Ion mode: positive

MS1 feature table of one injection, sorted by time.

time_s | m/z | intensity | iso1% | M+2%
133 | 128.952 | 3.6e1 | - | -
133 | 158.008 | 1.9e1 | - | -
134 | 139.025 | 9.1e0 | - | -
136 | 159.970 | 9.1e0 | - | -
136 | 117.940 | 9.1e0 | - | -
138 | 538.128 | 3.4e1 | - | -
138 | 139.030 | 1.1e1 | - | -
138 | 115.969 | 9.1e0 | - | -
139 | 141.056 | 1.3e1 | - | -
139 | 189.125 | 1.9e1 | - | -
139 | 130.010 | 1.0e1 | - | -
140 | 114.972 | 1.5e1 | - | -
142 | 186.963 | 2.9e1 | - | -
142 | 158.008 | 2.1e1 | - | -
143 | 114.975 | 1.3e1 | - | -
143 | 112.959 | 9.1e0 | - | -
144 | 179.054 | 1.2e1 | - | -
145 | 535.119 | 1.0e1 | - | -
146 | 336.058 | 1.5e1 | - | -
146 | 128.953 | 4.1e1 | - | -
146 | 102.012 | 1.0e1 | - | -
147 | 169.053 | 3.1e1 | - | -
147 | 187.065 | 1.7e1 | - | -
148 | 113.969 | 4.1e1 | - | -
150 | 186.959 | 2.5e1 | - | -
151 | 186.963 | 3.0e1 | - | -
153 | 131.051 | 3.5e1 | - | -
154 | 139.032 | 1.0e1 | - | -
154 | 114.968 | 9.6e0 | - | -
154 | 117.935 | 8.6e0 | - | -
155 | 137.062 | 2.8e1 | - | -
156 | 102.014 | 1.0e1 | - | -
156 | 338.105 | 1.6e1 | - | -
158 | 317.187 | 1.6e1 | - | -
159 | 203.141 | 3.1e1 | - | -
159 | 382.180 | 9.1e0 | - | -
160 | 261.047 | 2.5e1 | - | -
160 | 112.017 | 1.3e1 | - | -
160 | 165.056 | 1.9e1 | - | -
161 | 128.955 | 4.7e1 | - | -
161 | 111.988 | 1.1e1 | - | -
162 | 141.963 | 3.7e1 | - | -
162 | 422.161 | 3.9e1 | - | -
162 | 309.094 | 1.3e1 | - | -
164 | 186.959 | 3.2e1 | - | -
166 | 406.158 | 9.1e0 | - | -
167 | 330.996 | 2.4e1 | - | -
167 | 259.050 | 2.9e1 | - | -
168 | 130.971 | 4.9e1 | - | -
169 | 158.008 | 2.7e1 | - | -
169 | 156.970 | 9.1e0 | - | -
170 | 259.044 | 2.8e1 | - | -
170 | 114.968 | 1.0e1 | - | -
171 | 254.091 | 2.4e1 | - | -
171 | 102.016 | 1.1e1 | - | -
172 | 130.968 | 4.1e1 | - | -
173 | 110.019 | 1.0e1 | - | -
173 | 113.967 | 5.2e1 | - | -
174 | 112.961 | 1.0e1 | - | -
175 | 139.028 | 9.1e0 | - | -
176 | 319.138 | 5.0e1 | - | -
176 | 135.103 | 1.8e1 | - | -
179 | 229.156 | 1.1e1 | - | -
179 | 171.998 | 9.8e0 | - | -
181 | 102.015 | 1.2e1 | - | -
181 | 141.963 | 4.1e1 | - | -
183 | 130.971 | 4.9e1 | - | -
183 | 182.974 | 1.0e1 | - | -
186 | 130.968 | 4.1e1 | - | -
186 | 110.019 | 1.2e1 | - | -
186 | 229.163 | 2.6e1 | - | -
187 | 757.182 | 2.3e1 | - | -
188 | 111.990 | 9.1e0 | - | -
189 | 186.963 | 3.3e1 | - | -
189 | 158.007 | 3.0e1 | - | -
189 | 115.969 | 1.1e1 | - | -
190 | 130.971 | 4.3e1 | - | -
190 | 130.010 | 1.4e1 | - | -
191 | 111.024 | 2.2e1 | - | -
191 | 143.962 | 9.1e0 | - | -
191 | 117.938 | 9.1e0 | - | -
192 | 189.078 | 4.8e1 | - | -
192 | 102.016 | 1.5e1 | - | -
193 | 140.049 | 1.8e1 | - | -
193 | 114.975 | 1.3e1 | - | -
193 | 112.960 | 1.3e1 | - | -
194 | 267.135 | 1.9e1 | - | -
194 | 112.019 | 1.2e1 | - | -
197 | 115.969 | 1.1e1 | - | -
198 | 338.093 | 3.5e1 | - | -
198 | 359.238 | 2.9e1 | - | -
199 | 156.968 | 1.4e1 | - | -
199 | 130.009 | 1.2e1 | - | -
199 | 441.111 | 1.0e1 | - | -
200 | 186.958 | 3.3e1 | - | -
200 | 145.936 | 1.3e1 | - | -
200 | 159.968 | 1.0e1 | - | -
202 | 111.987 | 2.0e1 | - | -
202 | 599.165 | 2.1e1 | - | -
202 | 581.147 | 1.5e1 | - | -
203 | 581.160 | 9.1e0 | - | -
203 | 186.960 | 3.1e1 | - | -
204 | 115.964 | 1.0e1 | - | -
205 | 128.957 | 3.8e1 | - | -
205 | 147.048 | 3.1e1 | - | -
207 | 102.016 | 1.4e1 | - | -
208 | 111.983 | 1.3e1 | - | -
209 | 141.965 | 3.9e1 | - | -
209 | 110.018 | 9.1e0 | - | -
210 | 612.171 | 1.5e1 | - | -
210 | 100.511 | 9.1e0 | - | -
211 | 371.151 | 1.4e1 | - | -
211 | 156.971 | 9.1e0 | - | -
212 | 110.021 | 1.4e1 | - | -
213 | 102.017 | 1.4e1 | - | -
213 | 169.975 | 1.0e1 | - | -
216 | 145.936 | 1.2e1 | - | -
216 | 1215.217 | 2.8e1 | - | -
216 | 634.562 | 1.9e1 | - | -
216 | 318.044 | 1.8e1 | - | -
216 | 604.157 | 1.3e1 | - | -
216 | 130.016 | 1.1e1 | - | -
217 | 597.155 | 3.4e1 | - | -
217 | 680.071 | 2.6e1 | - | -
217 | 583.518 | 1.3e1 | - | -
217 | 579.145 | 4.3e1 | - | -
217 | 611.115 | 9.1e0 | - | -
219 | 141.962 | 3.4e1 | - | -
219 | 369.120 | 1.4e1 | - | -
219 | 178.059 | 9.1e0 | - | -
219 | 156.975 | 9.1e0 | - | -
220 | 111.020 | 3.2e1 | - | -
220 | 100.508 | 1.0e1 | - | -
220 | 727.202 | 2.5e1 | - | -
220 | 115.970 | 1.4e1 | - | -
221 | 467.125 | 2.9e1 | - | -
221 | 102.016 | 1.2e1 | - | -
221 | 111.987 | 1.4e1 | - | -
221 | 110.020 | 1.2e1 | - | -
222 | 130.970 | 4.9e1 | - | -
222 | 147.048 | 1.8e1 | - | -
222 | 112.016 | 1.0e1 | - | -
223 | 401.161 | 4.1e1 | 30 | -
223 | 743.213 | 2.7e1 | - | -
223 | 114.974 | 1.3e1 | - | -
224 | 141.959 | 2.7e1 | - | -
224 | 130.009 | 1.6e1 | - | -
228 | 603.128 | 4.8e1 | - | -
228 | 338.550 | 2.8e1 | - | -
228 | 683.067 | 2.0e1 | - | -
228 | 600.126 | 1.7e1 | 53 | -
228 | 565.145 | 1.0e1 | - | -
228 | 680.065 | 4.6e1 | - | -
228 | 681.077 | 4.5e1 | - | -
228 | 609.613 | 2.2e1 | - | -
228 | 925.144 | 1.6e1 | - | -
228 | 634.560 | 1.4e1 | - | -
228 | 606.600 | 9.1e0 | - | -
229 | 680.076 | 4.7e1 | - | -
229 | 610.094 | 1.5e1 | - | -
229 | 318.212 | 1.3e1 | - | -
229 | 339.554 | 1.3e1 | - | -
230 | 115.970 | 1.4e1 | - | -
230 | 177.056 | 1.8e1 | - | -
230 | 145.933 | 9.1e0 | - | -
231 | 111.989 | 1.5e1 | - | -
231 | 143.967 | 1.3e1 | - | -
231 | 564.142 | 2.1e1 | - | -
231 | 318.035 | 1.4e1 | - | -
232 | 114.974 | 9.1e0 | - | -
232 | 111.022 | 3.1e1 | - | -
232 | 1200.248 | 1.3e1 | - | -
232 | 440.114 | 1.3e1 | - | -
233 | 600.106 | 2.4e1 | - | -
234 | 593.124 | 1.9e1 | - | -
234 | 117.936 | 1.0e1 | - | -
235 | 385.131 | 2.6e1 | - | -
235 | 757.211 | 2.2e1 | - | -
235 | 209.157 | 4.8e1 | - | -
235 | 633.144 | 3.7e1 | - | -
235 | 609.152 | 3.5e1 | - | -
236 | 663.075 | 1.1e1 | - | -
236 | 100.511 | 9.1e0 | - | -
236 | 659.167 | 9.1e0 | - | -
237 | 102.013 | 1.2e1 | - | -
237 | 169.975 | 9.0e0 | - | -
238 | 110.021 | 1.4e1 | - | -
238 | 422.166 | 3.4e1 | - | -
238 | 130.013 | 1.4e1 | - | -
238 | 114.972 | 9.1e0 | - | -
239 | 158.007 | 2.8e1 | - | -
239 | 169.981 | 1.2e1 | - | -
239 | 156.967 | 9.1e0 | - | -
240 | 141.962 | 3.5e1 | - | -
240 | 111.020 | 3.1e1 | - | -
240 | 582.155 | 2.5e1 | - | -
241 | 100.507 | 9.1e0 | - | -
242 | 191.142 | 1.3e1 | - | -
242 | 652.809 | 3.8e1 | 74 | -
243 | 618.567 | 2.2e1 | - | -
244 | 330.553 | 3.0e1 | - | -
244 | 1185.226 | 2.6e1 | - | -
244 | 900.651 | 1.5e1 | - | -
244 | 331.064 | 1.4e1 | - | -
244 | 588.139 | 2.0e1 | - | -
244 | 666.093 | 1.9e1 | - | -
245 | 727.210 | 5.0e1 | 38 | -
245 | 564.573 | 1.8e1 | - | -
245 | 564.167 | 1.4e1 | - | -
245 | 102.015 | 1.1e1 | - | -
245 | 597.138 | 1.1e1 | - | -
245 | 1295.181 | 2.8e1 | - | -
245 | 436.015 | 2.6e1 | - | -
245 | 959.135 | 1.7e1 | - | -
246 | 439.008 | 2.0e1 | - | -
246 | 293.069 | 2.7e1 | - | -
246 | 581.157 | 2.5e1 | - | -
247 | 582.153 | 1.2e1 | - | -
247 | 114.971 | 9.1e0 | - | -
248 | 151.042 | 4.2e1 | - | -
248 | 613.154 | 1.1e1 | - | -
248 | 145.936 | 8.8e0 | - | -
248 | 447.091 | 1.6e1 | - | -
248 | 112.017 | 1.5e1 | - | -
249 | 169.980 | 9.1e0 | - | -
250 | 592.115 | 3.7e1 | - | -
250 | 310.043 | 1.9e1 | - | -
250 | 1184.242 | 1.5e1 | 73 | -
250 | 594.118 | 1.3e1 | - | -
250 | 100.509 | 1.1e1 | - | -
250 | 664.083 | 3.7e1 | - | -
250 | 330.552 | 2.3e1 | 48 | -
250 | 567.326 | 1.6e1 | - | -
250 | 659.100 | 1.4e1 | - | -
250 | 620.077 | 1.3e1 | - | -
251 | 581.153 | 1.2e1 | - | -
252 | 181.052 | 3.3e1 | - | -
252 | 159.106 | 2.0e1 | - | -
252 | 156.973 | 1.0e1 | - | -
253 | 158.007 | 3.0e1 | - | -
253 | 112.961 | 1.0e1 | - | -
253 | 110.018 | 1.4e1 | - | -
253 | 102.013 | 1.4e1 | - | -
253 | 115.966 | 1.3e1 | - | -
255 | 128.954 | 3.9e1 | - | -
255 | 186.961 | 3.4e1 | - | -
255 | 610.270 | 1.9e1 | - | -
255 | 171.998 | 1.4e1 | - | -
255 | 111.020 | 3.4e1 | - | -
256 | 112.019 | 2.3e1 | - | -
256 | 613.155 | 9.1e0 | - | -
257 | 594.145 | 1.5e1 | - | -
257 | 529.042 | 2.0e1 | - | -
258 | 650.087 | 3.3e1 | 61 | -
258 | 1242.231 | 3.2e1 | - | -
258 | 536.226 | 2.5e1 | - | -
259 | 636.250 | 1.7e1 | - | -
260 | 141.962 | 3.1e1 | - | -
262 | 154.994 | 1.4e1 | - | -
262 | 112.017 | 1.9e1 | - | -
262 | 145.934 | 1.2e1 | - | -
262 | 110.018 | 1.1e1 | - | -
263 | 105.036 | 3.1e1 | - | -
263 | 102.015 | 1.2e1 | - | -
263 | 449.103 | 1.1e1 | - | -
263 | 810.114 | 4.7e1 | - | -
263 | 779.176 | 3.0e1 | 37 | -
263 | 664.078 | 2.8e1 | - | -
263 | 406.061 | 2.7e1 | - | -
264 | 197.084 | 2.9e1 | - | -
264 | 755.178 | 2.7e1 | - | -
264 | 542.218 | 9.1e0 | - | -
265 | 665.083 | 2.2e1 | - | -
265 | 422.060 | 9.9e0 | - | -
265 | 732.656 | 9.9e0 | - | -
265 | 159.968 | 8.9e0 | - | -
265 | 801.185 | 4.2e1 | 54 | -
265 | 842.143 | 2.4e1 | - | -
265 | 1573.423 | 1.8e1 | - | -
265 | 340.052 | 1.5e1 | - | -
265 | 373.246 | 9.5e0 | - | -
266 | 785.199 | 3.6e1 | 64 | -
266 | 421.062 | 2.1e1 | - | -
266 | 1302.267 | 1.9e1 | - | -
266 | 177.058 | 1.6e1 | - | -
266 | 803.213 | 1.4e1 | - | -
266 | 235.183 | 1.4e1 | - | -
266 | 219.108 | 3.1e1 | - | -
267 | 145.931 | 1.3e1 | - | -
267 | 186.958 | 2.9e1 | - | -
268 | 141.961 | 3.2e1 | - | -
268 | 804.754 | 1.8e1 | - | -
269 | 804.437 | 2.5e1 | - | -
269 | 156.968 | 8.6e0 | - | -
269 | 579.182 | 4.3e1 | - | -
269 | 580.162 | 1.1e1 | - | -
270 | 772.209 | 1.1e1 | - | -
270 | 771.217 | 2.7e1 | - | -
270 | 536.227 | 2.1e1 | - | -
270 | 736.743 | 2.0e1 | - | -
271 | 801.231 | 3.5e1 | - | -
271 | 171.995 | 1.5e1 | - | -
272 | 715.136 | 5.0e1 | - | -
272 | 593.159 | 3.2e1 | - | -
272 | 579.165 | 1.6e1 | - | -
273 | 102.015 | 1.1e1 | - | -
274 | 110.019 | 1.6e1 | - | -
274 | 110.017 | 1.5e1 | - | -
274 | 114.967 | 8.6e0 | - | -
276 | 186.963 | 3.3e1 | - | -
276 | 579.171 | 1.4e1 | - | -
276 | 169.979 | 1.2e1 | - | -
276 | 115.969 | 1.0e1 | - | -
276 | 536.235 | 9.1e0 | - | -
276 | 316.227 | 1.1e1 | - | -
276 | 100.508 | 1.1e1 | - | -
277 | 788.204 | 2.0e1 | - | -
277 | 789.195 | 9.1e0 | - | -
277 | 347.167 | 4.8e1 | - | -
277 | 115.966 | 1.4e1 | - | -
278 | 356.232 | 2.1e1 | - | -
278 | 596.172 | 1.7e1 | - | -
278 | 171.996 | 1.2e1 | - | -
279 | 111.986 | 1.7e1 | - | -
280 | 312.128 | 2.7e1 | - | -
280 | 543.175 | 2.2e1 | - | -
280 | 324.134 | 1.8e1 | - | -
280 | 112.963 | 1.4e1 | - | -
280 | 137.061 | 1.3e1 | - | -
280 | 520.202 | 4.9e1 | 52 | -
280 | 594.150 | 2.5e1 | - | -
280 | 609.193 | 2.2e1 | - | -
281 | 186.964 | 3.5e1 | - | -
281 | 165.060 | 3.4e1 | - | -
281 | 169.984 | 1.1e1 | - | -
281 | 114.969 | 1.1e1 | - | -
282 | 577.153 | 3.1e1 | - | -
282 | 139.989 | 1.1e1 | - | -
283 | 263.090 | 1.2e1 | - | -
285 | 115.970 | 1.4e1 | - | -
285 | 141.962 | 3.7e1 | - | -
286 | 656.173 | 9.1e0 | - | -
286 | 154.993 | 1.1e1 | - | -
287 | 110.019 | 1.6e1 | - | -
287 | 145.931 | 1.2e1 | - | -
287 | 139.029 | 9.1e0 | - | -
287 | 625.173 | 9.1e0 | - | -
287 | 595.163 | 4.1e1 | - | -
288 | 130.011 | 1.5e1 | - | -
288 | 787.205 | 1.1e1 | - | -
288 | 236.936 | 9.1e0 | - | -
289 | 102.013 | 1.6e1 | - | -
289 | 186.961 | 3.3e1 | - | -
289 | 100.508 | 1.1e1 | - | -
289 | 112.961 | 1.0e1 | - | -
290 | 375.007 | 3.4e1 | - | -
291 | 678.094 | 3.3e1 | - | -
291 | 823.204 | 3.2e1 | - | -
291 | 854.135 | 3.1e1 | - | -
291 | 856.133 | 2.1e1 | - | -
291 | 805.665 | 3.2e1 | - | -
291 | 1625.360 | 1.8e1 | - | -
291 | 829.159 | 1.5e1 | - | -
292 | 1541.421 | 3.3e1 | - | -
292 | 1571.448 | 2.0e1 | - | -
292 | 783.173 | 1.2e1 | - | -
292 | 843.191 | 1.2e1 | - | -
292 | 795.124 | 2.9e1 | 49 | -
292 | 413.064 | 2.7e1 | - | -
292 | 1594.377 | 2.6e1 | - | -
292 | 1565.331 | 1.7e1 | - | -
292 | 414.066 | 1.6e1 | - | -
292 | 1597.334 | 1.5e1 | - | -
292 | 799.678 | 1.4e1 | - | -
292 | 565.167 | 1.1e1 | - | -
292 | 171.996 | 1.1e1 | - | -
292 | 169.978 | 9.1e0 | - | -
293 | 797.663 | 3.1e1 | - | -
293 | 914.133 | 1.5e1 | - | -
293 | 117.937 | 9.1e0 | - | -
293 | 415.063 | 9.1e0 | - | -
293 | 770.683 | 2.2e1 | - | -
294 | 141.964 | 3.0e1 | - | -
294 | 110.017 | 9.1e0 | - | -
294 | 386.133 | 1.3e1 | - | -
295 | 596.293 | 2.1e1 | - | -
295 | 641.182 | 9.1e0 | - | -
296 | 405.114 | 1.2e1 | - | -
296 | 225.082 | 1.1e1 | - | -
297 | 128.954 | 4.9e1 | - | -
297 | 515.154 | 4.5e1 | - | -
297 | 595.162 | 3.7e1 | - | -
297 | 207.074 | 2.3e1 | - | -
297 | 581.154 | 1.5e1 | - | -
298 | 355.121 | 3.1e1 | - | -
298 | 110.021 | 1.1e1 | - | -
298 | 567.178 | 3.1e1 | - | -
298 | 141.961 | 2.8e1 | - | -
298 | 579.177 | 1.5e1 | - | -
299 | 182.192 | 4.6e1 | - | -
